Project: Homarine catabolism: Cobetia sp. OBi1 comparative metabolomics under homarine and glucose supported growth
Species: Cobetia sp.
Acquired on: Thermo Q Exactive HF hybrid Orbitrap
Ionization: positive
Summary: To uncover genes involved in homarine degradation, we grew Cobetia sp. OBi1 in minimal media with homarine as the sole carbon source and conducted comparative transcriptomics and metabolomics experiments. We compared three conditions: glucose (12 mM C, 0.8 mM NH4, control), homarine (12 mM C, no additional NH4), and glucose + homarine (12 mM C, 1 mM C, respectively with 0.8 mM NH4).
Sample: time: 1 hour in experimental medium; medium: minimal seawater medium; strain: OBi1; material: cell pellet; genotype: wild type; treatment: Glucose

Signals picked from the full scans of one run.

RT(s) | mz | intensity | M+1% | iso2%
5 | 61.040 | 9.0e5 | - | -
5 | 228.069 | 9.0e5 | - | -
5 | 102.092 | 8.4e5 | - | -
5 | 95.050 | 6.6e5 | - | -
5 | 124.087 | 5.1e5 | - | -
5 | 110.060 | 4.0e5 | - | -
5 | 89.035 | 3.9e5 | - | -
5 | 212.074 | 3.6e5 | - | -
5 | 149.023 | 2.7e5 | - | -
5 | 84.045 | 2.3e5 | - | -
5 | 210.059 | 2.0e5 | - | -
5 | 170.027 | 1.6e5 | - | -
5 | 99.056 | 1.3e5 | - | -
5 | 226.053 | 9.4e4 | - | -
6 | 74.097 | 9.9e7 | 4 | -
6 | 113.108 | 8.6e7 | 6 | -
6 | 111.092 | 7.9e7 | - | -
6 | 72.081 | 5.2e7 | 4 | -
6 | 115.123 | 3.6e7 | - | -
6 | 157.134 | 2.1e7 | - | -
6 | 88.076 | 1.8e7 | 4 | -
6 | 96.081 | 1.8e7 | - | -
6 | 114.092 | 1.1e7 | 6 | -
6 | 184.181 | 8.6e6 | - | -
6 | 132.102 | 8.2e6 | 7 | -
6 | 112.076 | 7.3e6 | 6 | -
6 | 98.097 | 6.5e6 | - | -
6 | 116.107 | 6.5e6 | - | -
6 | 141.139 | 4.9e6 | - | -
6 | 100.113 | 4.7e6 | 6 | -
6 | 159.149 | 4.4e6 | - | -
6 | 158.165 | 3.7e6 | - | -
6 | 70.066 | 3.4e6 | 3 | -
6 | 130.086 | 3.3e6 | - | -
6 | 87.092 | 2.7e6 | 4 | -
6 | 140.126 | 2.7e6 | - | -
6 | 102.128 | 2.5e6 | 8 | -
6 | 140.107 | 1.8e6 | - | -
6 | 131.118 | 1.7e6 | 6 | -
6 | 97.077 | 1.7e6 | - | -
6 | 156.150 | 1.7e6 | - | -
6 | 60.045 | 1.4e6 | 7 | -
6 | 86.061 | 9.2e5 | 5 | -
6 | 158.118 | 8.9e5 | - | -
6 | 94.066 | 7.8e5 | 7 | -
6 | 100.076 | 6.8e5 | - | -
6 | 144.138 | 6.1e5 | - | -
6 | 80.050 | 4.7e5 | 9 | -
6 | 174.113 | 4.5e5 | - | -
6 | 155.118 | 4.1e5 | - | -
6 | 125.108 | 4.1e5 | - | -
6 | 142.123 | 4.1e5 | - | -
6 | 90.092 | 4.1e5 | - | -
6 | 86.097 | 2.9e5 | - | -
6 | 126.128 | 2.6e5 | - | -
6 | 127.123 | 2.4e5 | - | -
6 | 118.123 | 2.3e5 | - | -
6 | 172.097 | 2.1e5 | - | -
6 | 84.081 | 2.1e5 | - | -
6 | 129.103 | 1.9e5 | - | -
6 | 138.055 | 1.8e5 | - | -
6 | 145.097 | 1.8e5 | - | -
6 | 128.144 | 1.8e5 | - | -
6 | 109.076 | 1.7e5 | - | -
6 | 73.078 | 1.7e5 | - | -
6 | 143.118 | 1.4e5 | - | -
6 | 122.097 | 1.4e5 | - | -
6 | 172.145 | 1.4e5 | - | -
6 | 71.050 | 1.1e5 | - | -
7 | 214.090 | 1.6e7 | 10 | 4
7 | 231.116 | 2.5e6 | 9 | 5
7 | 259.148 | 2.3e6 | 12 | 5
7 | 158.027 | 6.0e5 | 6 | 4
7 | 164.067 | 4.2e5 | - | -
7 | 99.092 | 3.0e5 | - | -
7 | 324.077 | 2.6e5 | - | -
7 | 128.954 | 2.2e5 | - | -
7 | 137.107 | 1.9e5 | - | -
7 | 171.149 | 1.8e5 | - | -
7 | 117.139 | 1.2e5 | - | -
7 | 117.114 | 1.1e5 | - | -
7 | 180.109 | 1.1e5 | - | -
8 | 85.077 | 5.8e5 | 5 | -
8 | 89.108 | 3.5e5 | - | -
8 | 143.082 | 2.7e5 | - | -
8 | 149.014 | 2.2e5 | - | -
8 | 117.066 | 1.4e5 | - | -
8 | 164.921 | 1.3e5 | - | -
8 | 163.133 | 1.3e5 | - | -
8 | 166.015 | 1.2e5 | - | -
8 | 93.022 | 1.1e5 | - | -
8 | 136.022 | 9.5e4 | - | -
9 | 339.265 | 1.8e5 | - | -
10 | 194.085 | 2.2e5 | 8 | -
11 | 296.046 | 2.8e6 | 4 | -
11 | 341.104 | 7.5e5 | 6 | -
11 | 309.041 | 3.4e5 | - | -
11 | 284.197 | 2.8e5 | 18 | -
11 | 269.035 | 2.2e5 | - | -
11 | 354.099 | 1.5e5 | - | -
11 | 144.077 | 1.1e5 | - | -
32 | 265.004 | 1.6e5 | - | -
64 | 74.061 | 1.1e5 | - | -
69 | 234.077 | 1.5e5 | - | -
81 | 778.560 | 1.3e5 | 48 | -
82 | 752.544 | 2.4e5 | 48 | 13
82 | 738.529 | 1.6e5 | 47 | 15
82 | 764.544 | 1.6e5 | 50 | -
82 | 792.575 | 1.3e5 | 53 | 19
86 | 716.523 | 2.5e5 | 41 | -
86 | 730.539 | 2.2e5 | 46 | 14
86 | 690.507 | 2.2e5 | 41 | 13
86 | 704.523 | 9.6e4 | 50 | 12
87 | 682.363 | 2.8e5 | 38 | 10
87 | 654.332 | 2.5e5 | 37 | 7
88 | 436.342 | 3.7e5 | 30 | 5
89 | 391.284 | 2.1e5 | 26 | 4
90 | 812.656 | 1.4e5 | 69 | 21
90 | 840.687 | 1.0e5 | 63 | 26
93 | 460.270 | 2.8e5 | 27 | 5
93 | 432.238 | 2.7e5 | 24 | 4
93 | 415.212 | 1.2e5 | 29 | -
93 | 473.265 | 9.8e4 | 32 | -
108 | 244.191 | 5.7e5 | 13 | -
108 | 226.180 | 4.5e5 | 13 | -
108 | 289.249 | 3.7e5 | 17 | -
113 | 193.144 | 9.3e4 | - | -
114 | 388.254 | 1.1e5 | 17 | -
114 | 135.102 | 1.1e5 | - | -
115 | 302.196 | 1.4e5 | 17 | -
116 | 344.228 | 1.7e5 | 16 | -
116 | 112.062 | 1.2e5 | - | -
119 | 300.202 | 1.6e5 | 13 | 4
124 | 239.149 | 2.0e5 | 11 | -
124 | 256.176 | 1.4e5 | 10 | -
130 | 195.123 | 1.0e6 | 9 | 1
130 | 114.092 | 9.3e5 | 5 | -
130 | 212.149 | 1.9e5 | 9 | -
130 | 340.259 | 1.1e5 | 21 | -
134 | 341.093 | 1.1e5 | 13 | -
134 | 138.091 | 1.0e5 | - | -
135 | 239.139 | 2.8e5 | 12 | -
136 | 202.180 | 2.5e5 | 13 | -
136 | 227.176 | 1.8e5 | 12 | -
137 | 151.097 | 9.6e5 | 6 | 3
137 | 168.123 | 7.3e5 | 6 | 24
137 | 314.185 | 2.2e5 | 35 | -
137 | 359.243 | 1.9e5 | - | -
137 | 196.155 | 1.6e5 | - | -
137 | 135.097 | 1.5e5 | - | -
137 | 71.061 | 1.3e5 | - | -
137 | 233.186 | 1.3e5 | - | -
137 | 188.128 | 1.2e5 | - | -
137 | 192.096 | 1.1e5 | - | -
138 | 124.087 | 2.4e5 | - | -
138 | 73.077 | 2.0e5 | - | -
138 | 101.071 | 2.0e5 | - | -
138 | 654.268 | 1.4e5 | 36 | -
139 | 98.072 | 5.9e5 | - | -
139 | 112.087 | 3.6e5 | - | -
139 | 113.071 | 2.5e5 | 5 | -
139 | 625.314 | 1.9e5 | 32 | 7
139 | 125.071 | 1.6e5 | - | -
139 | 110.072 | 1.6e5 | - | -
139 | 122.072 | 1.2e5 | - | -
139 | 140.082 | 1.1e5 | - | -
140 | 225.207 | 9.2e4 | 14 | -
143 | 298.097 | 1.1e5 | 13 | -
144 | 144.982 | 2.5e6 | 4 | 46
144 | 353.936 | 2.7e5 | 5 | 46
145 | 233.915 | 4.7e5 | 6 | 88
145 | 237.911 | 9.2e4 | - | -
161 | 123.055 | 1.9e5 | 7 | -
174 | 167.093 | 1.3e5 | - | -
189 | 268.014 | 1.6e5 | - | -
192 | 74.061 | 1.6e5 | - | -
204 | 171.084 | 2.0e6 | 7 | -
204 | 153.074 | 9.8e5 | 7 | -
207 | 124.039 | 1.5e5 | - | -
213 | 112.062 | 1.2e5 | - | -
215 | 170.081 | 6.2e5 | - | -
218 | 252.109 | 1.4e6 | 11 | 1
219 | 136.062 | 5.9e5 | 6 | -
224 | 138.055 | 1.9e5 | 10 | -
225 | 276.108 | 1.4e6 | 12 | 2
225 | 150.113 | 3.0e5 | 7 | -
226 | 321.166 | 9.9e5 | 15 | -
226 | 334.161 | 1.4e5 | 17 | -
226 | 186.076 | 9.1e4 | - | -
227 | 154.097 | 3.8e5 | - | -
233 | 181.127 | 1.3e5 | 10 | -
234 | 230.248 | 1.2e5 | 17 | -
235 | 191.049 | 1.8e5 | 9 | -
260 | 250.988 | 1.1e6 | - | -
264 | 292.014 | 1.3e5 | - | -
265 | 113.071 | 1.7e5 | - | -
265 | 105.043 | 1.0e5 | - | -
268 | 383.153 | 1.9e5 | - | -
268 | 563.143 | 1.4e5 | - | -
270 | 274.274 | 1.4e5 | 21 | -
